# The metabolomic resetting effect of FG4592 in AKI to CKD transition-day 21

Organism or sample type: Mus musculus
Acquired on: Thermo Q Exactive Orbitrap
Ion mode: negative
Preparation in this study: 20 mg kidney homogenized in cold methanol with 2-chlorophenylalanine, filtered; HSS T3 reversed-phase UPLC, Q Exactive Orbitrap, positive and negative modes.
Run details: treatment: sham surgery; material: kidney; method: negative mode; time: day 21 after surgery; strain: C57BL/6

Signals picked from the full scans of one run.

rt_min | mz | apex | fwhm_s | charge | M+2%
11.78 | 274.881 | 5.3e4 | 4 | - | -
11.78 | 194.896 | 5.2e4 | 7 | - | -
11.78 | 427.220 | 4.8e4 | 7 | - | -
11.78 | 497.076 | 4.1e4 | 7 | - | -
11.78 | 533.006 | 4.0e4 | 7 | - | -
11.78 | 351.103 | 3.9e4 | 7 | - | -
11.78 | 232.925 | 3.9e4 | 6 | - | -
11.78 | 343.995 | 3.8e4 | 15 | - | -
11.78 | 153.066 | 3.6e4 | 17 | - | -
11.78 | 197.902 | 3.6e4 | 13 | - | -
11.78 | 235.954 | 3.3e4 | 10 | - | -
11.78 | 125.042 | 3.0e4 | 17 | - | -
11.78 | 183.102 | 2.9e4 | 8 | - | -
11.80 | 152.034 | 4.0e5 | 6 | - | -
11.80 | 167.836 | 3.8e5 | 46 | - | -
11.80 | 283.069 | 2.6e5 | 4 | - | -
11.80 | 142.923 | 2.3e5 | 13 | - | -
11.80 | 376.217 | 2.0e5 | 11 | 1 | -
11.80 | 251.165 | 2.0e5 | 5 | - | -
11.80 | 399.251 | 1.0e5 | 8 | - | -
11.80 | 213.879 | 7.6e4 | 7 | - | -
11.80 | 337.090 | 5.7e4 | 9 | - | -
11.80 | 283.192 | 3.7e4 | 20 | - | -
11.80 | 161.081 | 3.5e4 | 10 | - | -
11.80 | 196.061 | 3.3e4 | 18 | - | -
11.80 | 396.062 | 2.8e4 | 15 | - | -
11.80 | 184.097 | 2.7e4 | 8 | - | -
11.80 | 172.039 | 2.6e4 | 12 | - | -
11.82 | 135.970 | 4.7e5 | 9 | - | -
11.82 | 169.833 | 4.2e5 | 44 | - | -
11.82 | 447.136 | 3.2e5 | 7 | 1 | -
11.82 | 155.865 | 1.1e5 | 25 | - | -
11.82 | 444.244 | 8.6e4 | 5 | - | -
11.82 | 175.024 | 4.2e4 | 22 | - | -
11.82 | 181.061 | 3.9e4 | 20 | - | -
11.82 | 109.028 | 3.8e4 | 23 | - | -
11.82 | 163.014 | 3.2e4 | 26 | - | -
11.82 | 438.217 | 3.1e4 | 8 | - | -
11.82 | 313.099 | 2.9e4 | 9 | - | -
11.84 | 129.037 | 1.7e5 | 569 | - | -
